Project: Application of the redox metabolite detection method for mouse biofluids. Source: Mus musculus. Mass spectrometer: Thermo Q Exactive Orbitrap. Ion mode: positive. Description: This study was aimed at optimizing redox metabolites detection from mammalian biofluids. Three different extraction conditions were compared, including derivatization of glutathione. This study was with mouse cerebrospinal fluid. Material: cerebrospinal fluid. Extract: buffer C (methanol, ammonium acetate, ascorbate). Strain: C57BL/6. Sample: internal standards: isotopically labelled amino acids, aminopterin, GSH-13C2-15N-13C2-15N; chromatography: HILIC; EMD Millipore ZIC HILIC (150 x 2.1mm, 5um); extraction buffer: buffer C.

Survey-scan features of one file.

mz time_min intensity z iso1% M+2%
236.897 15.71 3.7e4 - - -
125.037 15.71 2.4e4 - - -
166.064 15.71 2.1e4 - - -
576.409 15.73 3.9e4 - - -
492.404 15.73 1.9e4 - - -
225.196 15.73 1.8e4 - - -
177.039 15.76 3.5e4 - - -
237.196 15.76 3.4e4 - - -
143.081 15.76 3.0e4 - - -
180.087 15.76 2.6e4 - - -
220.919 15.76 2.6e4 - - -
686.199 15.76 2.5e4 - - -
180.044 15.76 2.4e4 - - -
664.461 15.76 2.3e4 - - -
240.142 15.76 2.3e4 - - -
545.460 15.76 2.1e4 - - -
415.211 15.76 2.0e4 - - -
173.165 15.76 2.0e4 - - -
137.025 15.76 1.9e4 - - -
187.096 15.76 1.8e4 - - -
143.154 15.76 1.7e4 - - -
476.394 15.78 2.3e4 - - -
237.169 15.78 2.0e4 - - -
163.112 15.78 1.9e4 - - -
335.944 15.78 1.8e4 - - -
448.349 15.78 1.7e4 - - -
223.096 15.81 2.4e4 - - -
166.097 15.81 2.0e4 - - -
156.077 15.81 1.9e4 - - -
116.016 15.81 1.8e4 - - -
191.128 15.81 1.8e4 - - -
400.349 15.81 1.7e4 - - -
124.112 15.83 1.7e4 - - -
195.138 15.86 2.0e4 - - -
250.891 15.86 1.9e4 - - -
159.065 15.88 2.9e4 - - -
139.018 15.91 1.1e5 - - -
98.984 15.91 3.4e4 - - -
125.038 15.91 2.5e4 - - -
314.146 15.91 1.9e4 - - -
91.054 15.91 1.9e4 - - -
223.169 15.96 2.0e4 - - -
181.159 15.96 1.9e4 - - -
249.108 15.98 3.4e4 - - -
177.039 15.98 3.1e4 - - -
156.138 15.98 2.9e4 - - -
139.087 15.98 2.2e4 - - -
374.062 15.98 1.9e4 - - -
557.246 15.98 1.8e4 - - -
136.076 16.01 2.4e4 - - -
213.185 16.01 2.3e4 - - -
539.163 16.01 2.1e4 - - -
252.159 16.01 2.0e4 - - -
187.096 16.03 1.7e4 - - -
139.018 16.06 1.1e5 - - -
125.037 16.06 2.4e4 - - -
304.899 16.06 1.9e4 - - -
152.071 16.06 1.9e4 - - -
359.922 16.06 1.7e4 - - -
200.164 16.08 3.0e4 - - -
535.264 16.08 2.3e4 - - -
532.384 16.11 3.0e4 - - -
168.138 16.11 2.4e4 - - -
550.217 16.11 2.3e4 - - -
116.107 16.11 2.2e4 - - -
166.107 16.11 2.2e4 - - -
482.405 16.11 2.1e4 - - -
173.165 16.11 1.9e4 - - -
340.267 16.11 1.9e4 - - -
335.906 16.11 1.8e4 - - -
154.050 16.11 1.7e4 - - -
376.899 16.11 1.7e4 - - -
177.112 16.13 2.2e4 - - -
157.028 16.13 2.1e4 - - -
293.174 16.13 2.0e4 - - -
125.037 16.16 2.2e4 - - -
139.018 16.18 1.1e5 - - -
211.952 16.18 1.8e4 - - -
172.141 16.18 1.7e4 - - -
175.131 16.21 2.2e4 - - -
405.299 16.21 1.9e4 - - -
225.196 16.21 1.9e4 - - -
221.138 16.21 1.8e4 - - -
180.087 16.23 2.2e4 - - -
580.322 16.23 2.1e4 - - -
337.940 16.23 1.9e4 - - -
116.071 16.23 1.8e4 - - -
98.984 16.26 2.9e4 - - -
163.112 16.26 2.5e4 - - -
87.044 16.26 2.1e4 - - -
260.912 16.26 1.8e4 - - -
129.102 16.26 1.7e4 - - -
400.856 16.29 2.4e4 - - -
129.127 16.29 2.1e4 - - -
136.076 16.29 2.0e4 - - -
444.331 16.29 1.9e4 - - -
177.039 16.29 1.7e4 - - -
453.902 16.31 1.9e4 - - -
440.875 16.31 1.8e4 - - -
149.117 16.34 1.1e5 - - -
